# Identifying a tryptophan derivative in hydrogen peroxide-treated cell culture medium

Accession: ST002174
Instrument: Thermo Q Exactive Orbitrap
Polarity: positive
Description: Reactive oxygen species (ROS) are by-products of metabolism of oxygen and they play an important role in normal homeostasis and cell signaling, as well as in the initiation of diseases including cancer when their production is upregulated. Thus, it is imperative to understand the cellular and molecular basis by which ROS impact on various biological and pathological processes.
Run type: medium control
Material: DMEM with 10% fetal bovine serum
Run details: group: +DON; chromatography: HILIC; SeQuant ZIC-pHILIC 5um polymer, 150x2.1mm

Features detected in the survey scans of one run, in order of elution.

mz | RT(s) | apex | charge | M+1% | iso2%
183.383 | 686 | 4.2e5 | - | - | -
184.767 | 686 | 4.1e5 | - | - | -
572.187 | 686 | 2.5e5 | - | - | -
461.628 | 686 | 1.5e5 | - | - | -
226.197 | 686 | 1.3e5 | - | - | -
353.434 | 686 | 1.2e5 | - | - | -
279.256 | 686 | 1.1e5 | - | - | -
390.102 | 686 | 1.1e5 | - | - | -
378.624 | 686 | 1.0e5 | - | - | -
69.813 | 686 | 8.3e4 | - | - | -
88.358 | 686 | 7.5e4 | - | - | -
153.043 | 688 | 4.7e5 | - | - | -
303.521 | 688 | 2.1e5 | - | - | -
628.322 | 688 | 1.6e5 | - | - | -
353.430 | 688 | 1.2e5 | - | - | -
261.973 | 688 | 1.1e5 | - | - | -
185.123 | 689 | 4.6e5 | - | - | -
183.892 | 689 | 4.1e5 | - | - | -
120.102 | 689 | 3.5e5 | - | - | -
297.587 | 689 | 3.0e5 | - | - | -
184.036 | 689 | 2.5e5 | - | - | -
265.079 | 689 | 2.3e5 | - | - | -
184.017 | 689 | 1.8e5 | - | - | -
348.153 | 689 | 1.6e5 | - | - | -
183.896 | 689 | 1.5e5 | - | - | -
366.023 | 689 | 1.4e5 | - | - | -
378.123 | 691 | 3.4e5 | - | - | -
86.061 | 691 | 2.5e5 | - | - | -
386.112 | 691 | 2.5e5 | - | - | -
140.011 | 691 | 2.4e5 | - | - | -
183.388 | 691 | 2.2e5 | - | - | -
184.761 | 691 | 2.0e5 | - | - | -
345.105 | 691 | 2.0e5 | - | - | -
286.590 | 691 | 1.9e5 | - | - | -
592.160 | 691 | 1.9e5 | - | - | -
183.897 | 691 | 1.9e5 | - | - | -
578.226 | 691 | 1.4e5 | - | - | -
469.655 | 691 | 1.3e5 | - | - | -
101.060 | 691 | 1.2e5 | - | - | -
166.062 | 691 | 8.3e4 | - | - | -
473.137 | 691 | 7.1e4 | - | - | -
87.045 | 692 | 3.1e5 | - | - | -
449.087 | 692 | 2.9e5 | - | - | -
184.113 | 692 | 2.2e5 | - | - | -
336.576 | 692 | 1.4e5 | - | - | -
108.084 | 692 | 1.3e5 | - | - | -
180.044 | 692 | 1.3e5 | - | - | -
100.076 | 692 | 1.0e5 | - | - | -
138.058 | 694 | 5.2e5 | - | - | -
184.375 | 694 | 2.0e5 | - | - | -
307.574 | 694 | 1.3e5 | - | - | -
274.068 | 695 | 2.5e5 | - | - | -
284.032 | 695 | 2.5e5 | - | - | -
136.051 | 695 | 2.5e5 | - | - | -
367.013 | 695 | 2.4e5 | - | - | -
487.072 | 695 | 1.9e5 | - | - | -
417.112 | 695 | 1.9e5 | - | - | -
294.579 | 695 | 1.8e5 | - | - | -
203.114 | 695 | 1.6e5 | - | - | -
743.143 | 695 | 1.2e5 | - | - | -
202.977 | 695 | 9.6e4 | - | - | -
340.027 | 697 | 2.9e5 | - | - | -
185.032 | 697 | 2.5e5 | - | - | -
157.080 | 697 | 1.8e5 | - | - | -
261.974 | 697 | 1.1e5 | - | - | -
166.086 | 697 | 5.3e4 | - | - | -
343.105 | 698 | 5.9e4 | - | - | -
124.041 | 698 | 5.7e4 | - | - | -
353.429 | 698 | 5.1e4 | - | - | -
135.048 | 699 | 2.2e5 | - | - | -
315.129 | 699 | 7.6e4 | - | - | -
184.013 | 699 | 7.1e4 | - | - | -
90.047 | 699 | 5.1e4 | - | - | -
91.050 | 701 | 2.4e5 | - | - | -
184.100 | 701 | 1.4e5 | - | - | -
77.028 | 701 | 1.1e5 | - | - | -
344.102 | 701 | 1.0e5 | - | - | -
157.074 | 701 | 7.1e4 | - | - | -
120.048 | 701 | 6.9e4 | - | - | -
279.252 | 701 | 5.1e4 | - | - | -
111.075 | 701 | 4.6e4 | - | - | -
92.047 | 702 | 4.3e5 | - | - | -
421.110 | 702 | 4.2e5 | 1 | 13 | -
423.074 | 702 | 2.3e5 | - | - | -
137.055 | 702 | 2.1e5 | - | - | -
183.939 | 702 | 1.9e5 | - | - | -
261.973 | 702 | 1.1e5 | - | - | -
443.092 | 702 | 1.1e5 | - | - | -
335.063 | 702 | 1.0e5 | - | - | -
121.045 | 702 | 1.0e5 | - | - | -
227.113 | 702 | 9.6e4 | - | - | -
260.052 | 702 | 7.2e4 | - | - | -
76.076 | 702 | 7.0e4 | - | - | -
89.043 | 702 | 7.0e4 | - | - | -
260.026 | 702 | 5.1e4 | - | - | -
164.972 | 702 | 4.8e4 | - | - | -
394.118 | 702 | 4.3e4 | - | - | -
105.085 | 702 | 4.2e4 | - | - | -
431.118 | 703 | 3.4e5 | - | - | -
117.066 | 703 | 2.2e5 | - | - | -
184.164 | 703 | 1.5e5 | - | - | -
118.131 | 703 | 1.3e5 | - | - | -
453.100 | 703 | 1.2e5 | - | - | -
427.150 | 703 | 1.1e5 | - | - | -
320.036 | 703 | 1.1e5 | - | - | -
212.039 | 703 | 1.0e5 | - | - | -
76.004 | 703 | 8.2e4 | - | - | -
294.040 | 703 | 6.5e4 | - | - | -
595.722 | 703 | 5.7e4 | - | - | -
125.076 | 703 | 4.2e4 | - | - | -
213.093 | 703 | 4.1e4 | - | - | -
161.037 | 703 | 3.6e4 | - | - | -
378.068 | 703 | 3.6e4 | - | - | -
198.052 | 705 | 4.4e5 | - | - | -
173.021 | 705 | 2.9e5 | - | - | -
180.061 | 705 | 1.4e5 | - | - | -
175.107 | 705 | 9.2e4 | - | - | -
176.093 | 705 | 6.5e4 | - | - | -
139.119 | 705 | 5.4e4 | - | - | -
77.037 | 705 | 4.9e4 | - | - | -
132.077 | 706 | 4.9e5 | - | - | -
106.030 | 706 | 1.7e5 | - | - | -
72.056 | 706 | 1.2e5 | - | - | -
195.002 | 706 | 1.1e5 | - | - | -
254.018 | 706 | 9.5e4 | - | - | -
122.084 | 706 | 8.3e4 | - | - | -
185.165 | 706 | 8.1e4 | - | - | -
280.091 | 706 | 7.9e4 | - | - | -
220.081 | 706 | 6.2e4 | - | - | -
309.128 | 708 | 2.4e5 | 1 | 17 | -
76.052 | 708 | 2.0e5 | - | - | -
76.028 | 708 | 1.8e5 | - | - | -
331.110 | 708 | 1.5e5 | - | - | -
203.223 | 708 | 1.4e5 | - | - | -
156.041 | 708 | 9.2e4 | - | - | -
479.245 | 708 | 8.5e4 | - | - | -
216.121 | 708 | 8.0e4 | - | - | -
214.099 | 708 | 7.6e4 | - | - | -
105.990 | 708 | 5.3e4 | - | - | -
166.064 | 708 | 4.8e4 | - | - | -
333.116 | 708 | 4.8e4 | - | - | -
124.100 | 708 | 4.6e4 | - | - | -
302.123 | 708 | 4.2e4 | - | - | -
101.035 | 709 | 3.3e5 | - | - | -
100.051 | 709 | 1.7e5 | - | - | -
150.014 | 709 | 1.0e5 | - | - | -
194.084 | 709 | 8.5e4 | - | - | -
107.047 | 709 | 7.7e4 | - | - | -
81.516 | 709 | 6.7e4 | - | - | -
128.032 | 709 | 6.4e4 | - | - | -
262.128 | 709 | 5.7e4 | - | - | -
326.046 | 709 | 5.3e4 | - | - | -
347.084 | 709 | 4.9e4 | - | - | -
117.076 | 709 | 4.6e4 | - | - | -
195.122 | 709 | 4.6e4 | - | - | -
73.040 | 709 | 4.1e4 | - | - | -
256.107 | 709 | 4.0e4 | - | - | -
89.528 | 709 | 3.8e4 | - | - | -
101.108 | 710 | 1.5e5 | - | - | -
86.065 | 710 | 1.5e5 | - | - | -
489.113 | 710 | 8.1e4 | - | - | -
125.082 | 710 | 7.7e4 | - | - | -
530.113 | 710 | 4.9e4 | - | - | -
210.072 | 710 | 4.8e4 | - | - | -
91.030 | 710 | 3.7e4 | - | - | -
165.050 | 712 | 1.3e5 | - | - | -
504.179 | 712 | 7.6e4 | - | - | -
246.079 | 712 | 5.7e4 | - | - | -
185.164 | 712 | 5.0e4 | - | - | -
417.090 | 712 | 4.0e4 | - | - | -
420.100 | 713 | 1.8e5 | - | - | -
395.108 | 713 | 1.8e5 | - | - | -
286.152 | 713 | 1.4e5 | - | - | -
281.135 | 713 | 1.1e5 | - | - | -
276.118 | 713 | 8.0e4 | - | - | -
630.070 | 713 | 6.7e4 | - | - | -
424.108 | 713 | 6.6e4 | - | - | -
138.055 | 713 | 5.9e4 | - | - | -
520.106 | 713 | 5.9e4 | - | - | -
252.107 | 713 | 5.5e4 | - | - | -
548.076 | 713 | 5.4e4 | - | - | -
111.056 | 713 | 5.0e4 | - | - | -
248.160 | 713 | 4.9e4 | - | - | -
275.052 | 713 | 4.7e4 | - | - | -
482.197 | 713 | 4.7e4 | - | - | -
301.146 | 713 | 4.7e4 | - | - | -
427.097 | 713 | 4.4e4 | - | - | -
312.001 | 713 | 4.3e4 | - | - | -
125.071 | 713 | 4.2e4 | - | - | -
713.130 | 713 | 4.0e4 | - | - | -
106.109 | 713 | 3.9e4 | - | - | -
177.106 | 713 | 3.8e4 | - | - | -
337.040 | 714 | 3.7e5 | 1 | 12 | -
608.088 | 714 | 3.3e5 | 1 | 24 | 17
245.112 | 714 | 2.4e5 | 1 | 19 | -
234.024 | 714 | 2.3e5 | - | - | -
210.098 | 714 | 2.0e5 | - | - | -
325.042 | 714 | 2.0e5 | - | - | -
290.019 | 714 | 1.8e5 | - | - | -
332.084 | 714 | 1.6e5 | - | - | -
625.115 | 714 | 1.5e5 | 1 | 25 | 21
165.126 | 714 | 1.3e5 | - | - | -
611.098 | 714 | 1.2e5 | - | - | -
498.124 | 714 | 1.0e5 | - | - | -
526.094 | 714 | 9.3e4 | - | - | -
328.052 | 714 | 9.0e4 | - | - | -
216.014 | 714 | 9.0e4 | - | - | -
205.081 | 714 | 8.7e4 | - | - | -
97.029 | 714 | 8.3e4 | - | - | -
110.078 | 714 | 8.1e4 | - | - | -
208.091 | 714 | 6.2e4 | - | - | -
420.162 | 714 | 6.0e4 | - | - | -
139.050 | 714 | 6.0e4 | - | - | -
628.124 | 714 | 5.9e4 | - | - | -
110.036 | 714 | 5.3e4 | - | - | -
114.066 | 714 | 5.1e4 | - | - | -
359.022 | 714 | 4.6e4 | - | - | -
226.049 | 714 | 4.5e4 | - | - | -
248.123 | 714 | 4.4e4 | - | - | -
415.017 | 714 | 4.3e4 | - | - | -
213.040 | 714 | 4.0e4 | - | - | -
445.060 | 714 | 3.8e4 | - | - | -
204.086 | 716 | 1.5e5 | - | - | -
250.129 | 716 | 1.4e5 | 1 | 26 | 19
185.114 | 716 | 1.3e5 | - | - | -
156.111 | 716 | 9.3e4 | - | - | -
253.139 | 716 | 8.4e4 | - | - | -
393.035 | 716 | 4.3e4 | - | - | -
297.047 | 716 | 3.7e4 | - | - | -
255.146 | 717 | 1.7e5 | - | - | -
184.120 | 718 | 2.6e5 | - | - | -
159.076 | 718 | 2.3e5 | - | - | -
324.058 | 718 | 1.3e5 | - | - | -
615.154 | 718 | 1.3e5 | 1 | 30 | -
194.084 | 718 | 7.1e4 | - | - | -
230.186 | 718 | 7.1e4 | - | - | -
358.121 | 718 | 6.5e4 | - | - | -
112.051 | 718 | 5.8e4 | - | - | -
256.094 | 718 | 5.1e4 | - | - | -
336.139 | 718 | 5.0e4 | - | - | -
448.165 | 718 | 3.9e4 | - | - | -
238.092 | 718 | 3.7e4 | - | - | -
400.147 | 720 | 1.6e5 | - | - | -
260.052 | 720 | 1.3e5 | - | - | -
89.068 | 720 | 4.6e4 | - | - | -
102.092 | 720 | 4.3e4 | - | - | -
113.071 | 721 | 4.5e4 | - | - | -
400.140 | 721 | 4.3e4 | - | - | -
360.149 | 722 | 4.3e5 | 1 | 14 | -
246.155 | 722 | 1.7e5 | 1 | 11 | -
165.049 | 722 | 1.3e5 | - | - | -
195.036 | 722 | 3.7e4 | - | - | -
74.061 | 724 | 8.7e4 | - | - | -
381.078 | 724 | 7.8e4 | - | - | -
192.987 | 724 | 5.0e4 | - | - | -
576.192 | 724 | 4.2e4 | - | - | -
195.042 | 725 | 9.5e4 | - | - | -
280.091 | 725 | 7.6e4 | - | - | -
191.066 | 725 | 7.4e4 | - | - | -
401.139 | 725 | 7.2e4 | - | - | -
199.049 | 725 | 6.9e4 | - | - | -
293.083 | 725 | 5.0e4 | - | - | -
151.090 | 725 | 4.5e4 | - | - | -
218.149 | 727 | 3.1e5 | 1 | 9 | -
150.034 | 727 | 1.9e5 | - | - | -
72.081 | 727 | 1.2e5 | - | - | -
124.042 | 727 | 6.3e4 | - | - | -
171.005 | 727 | 5.9e4 | - | - | -
214.968 | 727 | 3.7e4 | - | - | -
122.081 | 728 | 9.2e4 | - | - | -
214.014 | 728 | 5.3e4 | - | - | -
146.027 | 729 | 2.9e5 | - | - | -
124.041 | 729 | 7.6e4 | - | - | -
218.021 | 729 | 5.7e4 | - | - | -
228.036 | 729 | 5.7e4 | - | - | -
89.108 | 729 | 5.2e4 | - | - | -
160.181 | 729 | 3.9e4 | - | - | -
276.166 | 729 | 3.6e4 | - | - | -
157.080 | 731 | 4.1e5 | - | - | -
164.085 | 731 | 4.0e5 | - | - | -
231.097 | 731 | 1.8e5 | 1 | 12 | -
164.091 | 731 | 1.4e5 | - | - | -
139.050 | 731 | 6.0e4 | - | - | -
240.127 | 731 | 5.6e4 | - | - | -
193.094 | 731 | 3.9e4 | - | - | -
166.980 | 731 | 3.7e4 | - | - | -
100.022 | 731 | 3.6e4 | - | - | -
265.079 | 732 | 3.7e4 | - | - | -
187.069 | 735 | 4.7e4 | - | - | -
184.029 | 738 | 1.2e5 | - | - | -
275.170 | 738 | 1.0e5 | 1 | 14 | -
282.117 | 739 | 7.5e4 | - | - | -
96.958 | 739 | 4.5e4 | - | - | -
124.041 | 741 | 7.8e4 | - | - | -
304.099 | 741 | 5.1e4 | - | - | -
203.223 | 742 | 1.7e5 | - | - | -
95.061 | 742 | 1.6e5 | - | - | -
146.165 | 742 | 6.9e4 | - | - | -
137.984 | 743 | 9.0e4 | - | - | -
196.009 | 743 | 4.2e4 | - | - | -
338.075 | 749 | 2.8e5 | 1 | 9 | -
263.012 | 749 | 5.8e4 | - | - | -
97.029 | 749 | 3.7e4 | - | - | -
106.106 | 750 | 6.3e4 | - | - | -
241.030 | 751 | 2.0e5 | 1 | 6 | -
262.150 | 751 | 1.2e5 | 1 | 10 | -
267.019 | 751 | 1.1e5 | - | - | -
271.026 | 751 | 4.0e4 | - | - | -
289.161 | 751 | 3.8e4 | - | - | -
245.038 | 753 | 3.4e5 | 1 | 3 | 7
249.045 | 753 | 1.4e5 | - | - | -
212.040 | 753 | 4.3e4 | - | - | -
162.984 | 754 | 9.9e4 | - | - | -
164.008 | 756 | 5.7e4 | - | - | -
88.076 | 757 | 4.3e5 | 1 | 4 | -
357.055 | 757 | 2.6e5 | 1 | 10 | -
142.026 | 757 | 2.4e5 | - | - | -
250.050 | 757 | 1.5e5 | 1 | 8 | -
234.144 | 757 | 8.8e4 | 1 | 12 | -
194.102 | 757 | 8.6e4 | - | - | -
379.037 | 757 | 7.8e4 | 1 | 12 | -
161.128 | 757 | 6.8e4 | - | - | -
243.026 | 757 | 5.4e4 | - | - | -
261.155 | 757 | 5.0e4 | - | - | -
156.042 | 757 | 4.9e4 | - | - | -
293.083 | 758 | 4.1e5 | 1 | 8 | -
165.050 | 758 | 7.6e4 | - | - | -
176.091 | 758 | 4.6e4 | - | - | -
309.165 | 760 | 1.2e5 | 1 | 12 | -
283.018 | 760 | 4.9e4 | - | - | -
122.007 | 761 | 6.9e4 | - | - | -
106.066 | 761 | 6.1e4 | - | - | -
204.134 | 761 | 5.4e4 | - | - | -
128.954 | 762 | 2.6e5 | - | - | -
317.179 | 762 | 4.3e4 | - | - | -
109.029 | 762 | 3.8e4 | - | - | -
120.972 | 764 | 3.9e4 | - | - | -
124.041 | 767 | 7.9e4 | - | - | -
183.006 | 770 | 4.8e4 | - | - | -
304.161 | 770 | 4.7e4 | - | - | -
232.140 | 771 | 1.8e5 | 1 | 7 | -
337.111 | 771 | 8.0e4 | - | - | -
138.091 | 771 | 3.9e4 | - | - | -
141.051 | 772 | 1.5e5 | - | - | -
279.685 | 774 | 1.1e5 | 2 | 36 | -
220.925 | 774 | 8.0e4 | - | - | -
261.036 | 774 | 4.7e4 | - | - | -
310.112 | 774 | 4.3e4 | - | - | -
217.949 | 774 | 4.2e4 | - | - | -
315.129 | 775 | 3.0e5 | 1 | 5 | -
142.948 | 775 | 1.9e5 | - | - | -
276.155 | 775 | 1.0e5 | 1 | 13 | -
313.122 | 775 | 7.1e4 | 1 | 30 | -
212.040 | 775 | 5.7e4 | - | - | -
316.126 | 775 | 3.9e4 | - | - | -
153.077 | 777 | 3.1e5 | - | - | -
151.070 | 777 | 5.4e4 | - | - | -
148.060 | 778 | 6.4e4 | - | - | -
210.098 | 778 | 5.2e4 | - | - | -
184.117 | 779 | 1.3e5 | - | - | -
212.149 | 779 | 9.9e4 | - | - | -
205.081 | 779 | 7.4e4 | 1 | 18 | -
554.078 | 779 | 3.7e4 | - | - | -
184.027 | 784 | 1.6e5 | 1 | 5 | -
268.102 | 784 | 1.3e5 | 1 | 7 | -
489.132 | 784 | 6.6e4 | - | - | -
567.061 | 784 | 3.8e4 | 1 | 33 | -
587.098 | 785 | 4.9e5 | 1 | 15 | 4
422.035 | 785 | 3.1e5 | 1 | 16 | 7
589.043 | 785 | 2.1e5 | 1 | 23 | 13
408.018 | 785 | 2.0e5 | 1 | 7 | -
212.038 | 785 | 1.2e5 | 1 | 7 | -
425.045 | 785 | 1.2e5 | - | - | -
592.053 | 785 | 8.2e4 | 1 | 15 | -
74.085 | 785 | 7.9e4 | - | - | -
301.070 | 785 | 6.7e4 | 1 | 24 | -
183.937 | 785 | 6.0e4 | - | - | -
211.926 | 785 | 4.6e4 | 3 | 66 | -
97.029 | 785 | 4.5e4 | - | - | -
184.208 | 785 | 3.9e4 | - | - | -
244.066 | 788 | 9.6e4 | 1 | 12 | 14
403.084 | 788 | 7.5e4 | - | - | -
371.112 | 788 | 4.1e4 | - | - | -
263.053 | 788 | 3.7e4 | - | - | -
244.078 | 789 | 4.1e5 | 1 | 9 | -
383.115 | 789 | 1.8e5 | 1 | 13 | -
184.119 | 789 | 1.2e5 | - | - | -
212.040 | 789 | 8.2e4 | - | - | -
260.043 | 789 | 7.8e4 | - | - | -
281.029 | 789 | 5.6e4 | - | - | -
139.050 | 789 | 5.5e4 | - | - | -
665.038 | 789 | 4.4e4 | 1 | 30 | -
219.026 | 789 | 3.9e4 | - | - | -
184.028 | 791 | 1.3e5 | - | - | -
148.060 | 791 | 7.4e4 | 1 | 16 | -
301.016 | 791 | 4.6e4 | - | - | -
191.066 | 792 | 1.4e5 | 1 | 13 | 17
195.079 | 792 | 8.0e4 | - | - | -
295.143 | 793 | 1.3e5 | - | - | -
144.113 | 793 | 7.9e4 | - | - | -
